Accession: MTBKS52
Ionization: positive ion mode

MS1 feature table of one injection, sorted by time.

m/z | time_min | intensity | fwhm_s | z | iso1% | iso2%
247.935 | 17.94 | 1.7e1 | 6 | - | - | -
244.870 | 17.94 | 1.5e1 | 4 | - | - | -
408.768 | 17.94 | 5.7e1 | 7 | - | - | -
112.022 | 17.94 | 3.6e1 | 6 | - | - | -
262.854 | 17.94 | 3.2e1 | 7 | - | - | -
130.015 | 17.94 | 2.2e1 | 6 | - | - | -
155.975 | 17.94 | 2.1e1 | 4 | - | - | -
112.962 | 17.95 | 5.6e1 | 11 | - | - | -
149.956 | 17.95 | 5.3e1 | 7 | - | - | -
110.523 | 17.96 | 3.5e1 | 15 | - | - | -
126.966 | 17.96 | 2.9e1 | 7 | - | - | -
147.970 | 17.97 | 6.5e1 | 12 | - | - | -
200.993 | 17.97 | 1.4e1 | 7 | - | - | -
146.982 | 17.98 | 2.3e1 | 3 | - | - | -
236.938 | 17.98 | 2.0e1 | 4 | - | - | -
145.933 | 17.99 | 3.5e1 | 7 | - | - | -
133.977 | 17.99 | 1.6e1 | 4 | - | - | -
301.883 | 17.99 | 1.3e1 | 6 | - | - | -
185.962 | 18.00 | 3.3e1 | 4 | - | - | -
136.464 | 18.00 | 1.5e1 | 11 | - | - | -
171.993 | 18.00 | 7.3e1 | 15 | - | - | -
159.969 | 18.00 | 6.7e1 | 27 | - | - | -
318.779 | 18.00 | 1.3e1 | 4 | - | - | -
127.458 | 18.01 | 1.7e1 | 9 | - | - | -
125.475 | 18.02 | 2.5e1 | 9 | - | - | -
199.981 | 18.02 | 1.4e1 | 5 | - | - | -
455.742 | 18.04 | 2.2e1 | 8 | - | - | -
129.956 | 18.04 | 1.4e1 | 3 | - | - | -
142.964 | 18.05 | 6.8e1 | 10 | - | - | -
169.974 | 18.05 | 2.8e1 | 5 | - | - | -
140.956 | 18.05 | 2.0e1 | 6 | - | - | -
223.906 | 18.05 | 1.8e1 | 9 | - | - | -
131.932 | 18.05 | 1.5e1 | 10 | - | - | -
332.856 | 18.05 | 1.3e1 | 5 | - | - | -
305.862 | 18.05 | 3.6e1 | 3 | - | - | -
115.969 | 18.06 | 2.8e1 | 7 | - | - | -
139.967 | 18.07 | 6.7e1 | 10 | - | - | -
165.451 | 18.07 | 3.7e1 | 13 | - | - | -
117.937 | 18.07 | 1.8e1 | 5 | - | - | -
414.724 | 18.08 | 4.8e1 | 7 | - | - | -
249.378 | 18.08 | 1.3e1 | 4 | - | - | -
334.856 | 18.09 | 5.2e1 | 11 | - | - | -
276.887 | 18.09 | 2.7e1 | 5 | - | - | -
131.972 | 18.09 | 2.3e1 | 14 | - | - | -
153.955 | 18.09 | 1.5e1 | 6 | - | - | -
293.838 | 18.10 | 4.2e1 | 2 | - | - | -
115.973 | 18.11 | 3.7e1 | 9 | - | - | -
304.880 | 18.12 | 2.4e1 | 4 | - | - | -
363.765 | 18.13 | 3.4e1 | 6 | - | - | -
276.890 | 18.13 | 2.7e1 | 4 | - | - | -
334.863 | 18.14 | 4.7e1 | 5 | - | - | -
149.955 | 18.16 | 1.9e1 | 4 | - | - | -
100.514 | 18.16 | 1.7e1 | 11 | - | - | -
263.861 | 18.18 | 3.4e1 | 8 | - | - | -
171.993 | 18.19 | 2.3e1 | 4 | - | - | -
256.890 | 18.19 | 2.1e1 | 4 | - | - | -
244.862 | 18.20 | 2.6e1 | 4 | - | - | -
112.022 | 18.21 | 1.7e1 | 5 | - | - | -
143.960 | 18.22 | 5.1e1 | 4 | - | - | -
305.869 | 18.22 | 2.9e1 | 5 | - | - | -
139.968 | 18.22 | 7.3e1 | 19 | - | - | -
234.942 | 18.22 | 3.8e1 | 3 | - | - | -
184.984 | 18.22 | 2.0e1 | 5 | - | - | -
186.958 | 18.23 | 5.8e1 | 3 | - | - | -
145.932 | 18.23 | 3.4e1 | 9 | - | - | -
144.934 | 18.23 | 1.4e1 | 5 | - | - | -
408.772 | 18.24 | 3.2e1 | 6 | - | - | -
259.875 | 18.25 | 2.8e1 | 5 | - | - | -
304.877 | 18.26 | 1.8e1 | 8 | - | - | -
130.012 | 18.27 | 1.6e1 | 5 | - | - | -
149.958 | 18.27 | 1.5e1 | 8 | - | - | -
234.939 | 18.28 | 2.5e1 | 2 | - | - | -
318.778 | 18.28 | 1.5e1 | 5 | - | - | -
338.833 | 18.29 | 3.5e1 | 5 | - | - | -
363.771 | 18.29 | 2.9e1 | 7 | - | - | -
310.834 | 18.30 | 2.3e1 | 9 | - | - | -
143.963 | 18.31 | 4.9e1 | 26 | - | - | -
186.956 | 18.32 | 5.2e1 | 11 | - | - | -
145.931 | 18.33 | 2.1e1 | 5 | - | - | -
140.960 | 18.33 | 1.9e1 | 5 | - | - | -
145.939 | 18.36 | 3.9e1 | 3 | - | - | -
115.972 | 18.36 | 2.4e1 | 11 | - | - | -
114.974 | 18.38 | 3.8e1 | 2 | - | - | -
118.947 | 18.38 | 2.9e1 | 6 | - | - | -
310.827 | 18.38 | 1.8e1 | 4 | - | - | -
193.920 | 18.42 | 2.9e1 | 5 | - | - | -
114.971 | 18.42 | 2.6e1 | 4 | - | - | -
111.025 | 18.45 | 1.3e1 | 3 | - | - | -
235.866 | 18.46 | 1.4e1 | 8 | - | - | -
241.878 | 18.48 | 1.5e1 | 9 | - | - | -
112.965 | 18.49 | 1.8e1 | 5 | - | - | -
100.939 | 18.49 | 1.6e1 | 4 | - | - | -
139.966 | 18.53 | 4.3e1 | 6 | - | - | -
186.951 | 18.54 | 3.6e1 | 4 | - | - | -
114.971 | 18.54 | 2.5e1 | 8 | - | - | -
263.857 | 18.54 | 2.4e1 | 9 | - | - | -
217.852 | 18.55 | 1.8e1 | 3 | - | - | -
154.962 | 18.55 | 1.5e1 | 6 | - | - | -
118.949 | 18.60 | 4.5e1 | 12 | - | - | -
111.977 | 18.60 | 1.6e1 | 3 | - | - | -
115.966 | 18.60 | 1.6e1 | 14 | - | - | -
143.961 | 18.61 | 4.6e1 | 21 | - | - | -
163.944 | 18.61 | 1.3e1 | 3 | - | - | -
146.943 | 18.62 | 2.2e1 | 5 | - | - | -
139.968 | 18.65 | 4.2e1 | 19 | - | - | -
100.936 | 18.65 | 1.8e1 | 12 | - | - | -
258.876 | 18.65 | 4.1e1 | 5 | - | - | -
159.970 | 18.66 | 2.4e1 | 4 | - | - | -
195.911 | 18.67 | 1.3e1 | 4 | - | - | -
130.972 | 18.71 | 5.2e1 | 11 | - | - | -
118.947 | 18.72 | 6.5e1 | 17 | - | - | -
145.933 | 18.72 | 5.1e1 | 11 | - | - | -
186.957 | 18.72 | 3.4e1 | 6 | - | - | -
262.857 | 18.72 | 1.4e1 | 6 | - | - | -
263.861 | 18.74 | 2.1e1 | 9 | - | - | -
114.984 | 18.74 | 1.4e1 | 4 | - | - | -
193.921 | 18.75 | 1.7e1 | 6 | - | - | -
100.937 | 18.76 | 2.3e1 | 14 | - | - | -
246.849 | 18.79 | 1.5e1 | 4 | - | - | -
146.941 | 18.80 | 3.0e1 | 13 | - | - | -
159.966 | 18.82 | 2.0e1 | 6 | - | - | -
258.878 | 18.82 | 3.7e1 | 8 | - | - | -
135.950 | 18.84 | 2.7e1 | 3 | - | - | -
193.917 | 18.86 | 1.5e1 | 4 | - | - | -
114.970 | 18.87 | 2.0e1 | 4 | - | - | -
163.941 | 18.88 | 2.0e1 | 11 | - | - | -
130.970 | 18.91 | 4.8e1 | 18 | - | - | -
142.961 | 18.92 | 2.7e1 | 5 | - | - | -
142.966 | 18.93 | 3.1e1 | 21 | - | - | -
263.861 | 18.93 | 1.5e1 | 5 | - | - | -
159.971 | 18.96 | 1.5e1 | 6 | - | - | -
146.941 | 18.97 | 3.4e1 | 8 | - | - | -
117.940 | 19.03 | 4.6e1 | 39 | - | - | -
163.943 | 19.03 | 1.9e1 | 7 | - | - | -
241.883 | 19.03 | 1.3e1 | 10 | - | - | -
118.947 | 19.04 | 7.1e1 | 37 | - | - | -
107.958 | 19.04 | 2.5e1 | 7 | - | - | -
182.965 | 19.04 | 1.3e1 | 9 | - | - | -
135.949 | 19.05 | 3.7e1 | 31 | - | - | -
100.937 | 19.06 | 1.9e1 | 4 | - | - | -
186.956 | 19.08 | 2.4e1 | 4 | - | - | -
143.961 | 19.09 | 3.7e1 | 18 | - | - | -
130.972 | 19.10 | 3.9e1 | 6 | - | - | -
145.934 | 19.11 | 4.6e1 | 7 | - | - | -
146.939 | 19.12 | 2.3e1 | 3 | - | - | -
107.955 | 19.15 | 2.3e1 | 15 | - | - | -
258.882 | 19.15 | 1.9e1 | 4 | - | - | -
139.967 | 19.15 | 1.5e1 | 4 | - | - | -
146.942 | 19.16 | 2.7e1 | 2 | - | - | -
100.936 | 19.16 | 1.6e1 | 3 | - | - | -
182.959 | 19.17 | 1.7e1 | 7 | - | - | -
146.938 | 19.20 | 2.3e1 | 3 | - | - | -
241.876 | 19.29 | 1.5e1 | 5 | - | - | -
145.932 | 19.31 | 3.8e1 | 11 | - | - | -
258.882 | 19.34 | 1.8e1 | 10 | - | - | -
143.962 | 19.38 | 3.1e1 | 8 | - | - | -
186.956 | 19.42 | 2.8e1 | 11 | - | - | -
